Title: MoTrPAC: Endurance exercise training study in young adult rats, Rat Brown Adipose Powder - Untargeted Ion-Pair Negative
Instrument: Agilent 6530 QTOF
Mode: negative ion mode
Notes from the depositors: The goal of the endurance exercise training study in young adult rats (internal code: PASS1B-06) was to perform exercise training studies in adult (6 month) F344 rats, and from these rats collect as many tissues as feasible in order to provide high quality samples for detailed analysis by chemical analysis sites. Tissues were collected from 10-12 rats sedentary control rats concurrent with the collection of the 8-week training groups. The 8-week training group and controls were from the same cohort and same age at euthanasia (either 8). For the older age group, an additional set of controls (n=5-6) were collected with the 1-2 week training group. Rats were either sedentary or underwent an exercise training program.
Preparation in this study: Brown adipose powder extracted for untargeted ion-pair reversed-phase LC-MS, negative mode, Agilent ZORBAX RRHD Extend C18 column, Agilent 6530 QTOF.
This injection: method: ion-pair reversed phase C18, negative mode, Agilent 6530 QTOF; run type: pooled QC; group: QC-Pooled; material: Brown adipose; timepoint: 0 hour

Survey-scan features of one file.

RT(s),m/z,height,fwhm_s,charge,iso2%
964,942.600,2.3e3,5,1,-
965,618.432,7.2e3,5,1,-
965,811.677,5.1e3,5,1,-
965,425.189,5.0e3,8,1,-
965,948.551,2.9e3,7,1,-
965,630.386,2.5e3,6,-,-
965,697.464,2.4e3,5,-,-
965,501.246,2.3e3,5,-,-
966,437.145,8.0e3,8,1,44
966,608.393,5.0e3,6,1,-
966,507.192,2.5e3,6,-,-
966,893.679,2.4e3,4,-,-
967,1180.194,1.1e4,14,1,14
967,611.368,7.5e3,6,-,-
967,549.342,3.9e3,5,1,-
967,434.170,2.3e3,8,-,-
969,559.471,9.5e3,4,1,11
971,416.242,1.0e4,6,1,-
971,854.629,5.3e3,5,1,-
971,889.589,4.8e3,8,1,-
971,732.454,3.3e3,6,1,-
971,460.187,2.2e3,10,-,-
972,413.268,8.5e3,6,1,-
972,886.614,5.5e3,6,1,18
972,533.208,4.6e3,7,-,-
972,752.468,4.2e3,6,1,-
972,381.174,3.9e3,4,-,-
972,939.741,3.8e3,5,1,-
972,717.507,3.2e3,5,-,-
972,749.493,3.1e3,5,1,-
972,613.527,2.7e3,4,1,-
972,527.258,2.7e3,9,1,-
972,685.520,2.4e3,4,-,-
972,535.411,2.4e3,6,-,-
972,755.441,2.3e3,5,1,-
972,720.479,2.2e3,4,-,-
973,451.204,9.8e3,8,1,-
973,530.233,4.5e3,7,1,-
973,971.728,3.6e3,5,1,-
973,536.182,2.5e3,7,-,-
973,424.191,2.5e3,7,-,-
974,611.544,4.8e3,9,1,-
974,279.518,3.5e3,8,-,-
974,682.420,2.3e3,6,1,54
975,818.627,2.2e3,5,-,-
976,854.301,2.3e3,7,-,-
977,804.225,4.4e3,6,1,-
978,549.292,7.3e3,6,1,-
978,578.352,6.0e3,6,1,-
978,634.271,5.6e3,6,1,-
978,719.247,5.2e3,6,1,-
978,889.202,4.1e3,6,-,-
978,974.179,2.7e3,7,-,-
978,1059.158,2.1e3,5,-,-
979,651.079,3.1e3,82,1,-
980,439.329,4.4e3,6,1,-
980,373.296,3.2e3,5,-,-
981,354.227,3.7e3,6,-,-
981,418.300,3.3e3,5,-,-
981,569.357,3.3e3,9,1,-
981,351.252,2.8e3,6,-,-
982,410.162,3.2e3,84,-,-
983,1166.697,1.1e4,61,-,-
983,391.292,3.1e3,8,-,-
983,708.328,2.5e3,7,1,-
984,492.319,3.8e3,13,-,-
985,445.368,8.3e3,6,1,-
985,604.364,7.3e3,5,1,-
985,231.944,6.4e3,84,-,-
986,444.316,4.2e3,6,1,-
986,1038.019,3.5e3,68,-,-
986,684.347,2.7e3,8,1,-
986,939.280,2.5e3,6,-,-
987,392.242,9.1e3,6,1,-
987,389.268,8.6e3,6,1,-
987,596.393,5.2e3,8,1,-
987,467.288,4.0e3,6,-,-
987,386.328,3.6e3,6,-,-
987,481.124,2.9e3,46,-,-
987,854.302,2.6e3,8,1,-
988,868.064,3.8e3,82,-,-
989,867.538,5.8e3,11,-,-
989,580.117,3.3e3,42,-,-
989,864.568,3.0e3,8,-,-
989,649.366,2.9e3,6,-,-
990,852.543,3.3e3,15,-,-
990,382.131,2.3e3,21,-,-
991,357.281,3.4e3,9,-,-
991,352.246,2.9e3,45,-,-
992,354.227,5.1e3,5,-,-
992,351.252,4.7e3,6,-,-
992,1122.996,3.4e3,78,-,-
992,417.324,3.1e3,5,1,-
993,495.301,2.5e3,36,-,-
993,891.536,2.3e3,33,-,-
994,736.057,2.7e3,67,1,-
995,493.328,3.2e3,7,-,-
995,893.550,2.4e3,10,1,-
995,821.034,2.4e3,85,-,-
996,848.550,3.2e3,13,-,-
996,566.102,3.0e3,79,-,-
996,494.329,2.7e3,9,-,-
997,851.541,6.8e3,27,-,-
997,571.373,4.7e3,7,1,-
997,748.487,2.9e3,11,1,-
998,459.334,3.7e3,9,-,-
999,572.312,4.0e3,8,1,-
999,377.268,2.7e3,5,-,-
1000,1020.493,3.3e3,59,-,-
1002,835.522,2.4e3,20,1,-
1003,935.519,3.9e3,37,-,-
1004,953.042,3.4e3,82,-,-
1007,544.281,6.1e3,64,1,-
1009,333.280,6.9e3,7,1,-
1010,721.315,6.6e3,6,1,-
1010,806.292,5.3e3,6,1,-
1010,976.247,3.8e3,6,1,-
1010,1061.223,3.4e3,6,1,-
1010,590.393,2.5e3,10,1,-
1010,1146.201,2.3e3,5,1,-
1011,636.337,1.0e4,7,1,-
1011,891.270,4.3e3,6,1,-
1012,365.267,2.9e3,5,-,-
1013,369.301,2.7e3,7,-,-
1015,729.594,2.9e3,24,-,-
1015,610.409,2.8e3,8,-,-
1015,795.554,2.5e3,48,-,-
1016,613.383,8.2e3,8,-,-
1016,577.375,7.1e3,6,1,15
1016,662.352,2.5e3,6,-,-
1017,484.278,3.6e3,12,1,-
1017,876.545,2.6e3,28,-,-
1018,846.555,4.0e3,41,-,-
1018,767.554,2.3e3,6,-,-
1022,463.290,7.9e3,7,1,-
1022,359.296,4.0e3,6,-,-
1024,447.271,1.0e4,8,1,-
1024,465.177,7.6e3,8,1,40
1024,671.522,6.6e3,6,1,-
1024,983.817,6.3e3,8,1,-
1024,985.830,5.9e3,8,1,-
1024,1030.878,4.1e3,8,1,23
1024,674.497,4.0e3,6,1,-
1024,895.773,3.8e3,5,1,-
1024,1029.875,3.4e3,9,-,-
1024,535.223,2.4e3,6,-,-
1025,613.560,5.6e3,8,1,-
1025,453.220,5.4e3,9,-,-
1025,1011.859,4.5e3,12,1,50
1025,529.274,2.2e3,6,-,-
1026,1189.442,3.4e3,59,-,-
1026,1105.469,2.5e3,62,-,-
1027,850.538,7.2e3,60,-,-
1028,615.534,5.8e3,4,1,-
1028,593.552,5.1e3,6,1,-
1028,572.312,4.2e3,7,1,-
1028,1018.478,3.9e3,53,-,-
1028,817.576,2.5e3,29,-,-
1029,476.261,2.8e3,7,-,-
1030,668.403,4.4e3,7,-,-
1030,619.568,4.4e3,5,1,-
1030,491.191,2.2e3,5,-,-
1030,1056.891,2.2e3,6,-,-
1031,605.406,3.5e3,8,1,-
1031,1037.878,2.4e3,6,1,-
1031,473.287,2.3e3,6,-,-
1031,791.521,2.2e3,30,-,-
1033,897.491,2.4e3,7,1,-
1034,383.317,2.8e3,6,-,-
1036,409.312,9.6e3,6,1,-
1036,780.561,3.8e3,11,-,-
1037,923.507,9.8e3,7,1,18
1037,446.332,4.4e3,7,1,-
1038,590.446,1.1e4,7,1,19
1038,463.290,8.7e3,8,1,-
1039,684.398,5.3e3,6,1,-
1039,621.401,3.7e3,6,1,-
1040,954.652,3.7e3,47,-,-
1040,477.308,3.0e3,7,-,-
1041,841.572,3.1e3,38,-,-
1042,472.347,6.6e3,6,1,-
1042,1103.455,3.1e3,50,-,-
1043,413.328,5.2e3,26,-,-
1043,895.572,4.3e3,14,1,-
1044,848.526,7.5e3,48,-,-
1045,305.023,2.6e3,20,-,-
1048,328.198,4.6e3,152,-,-
1048,767.548,2.5e3,27,-,-
1049,670.630,5.0e3,25,-,-
1049,754.504,3.2e3,16,-,-
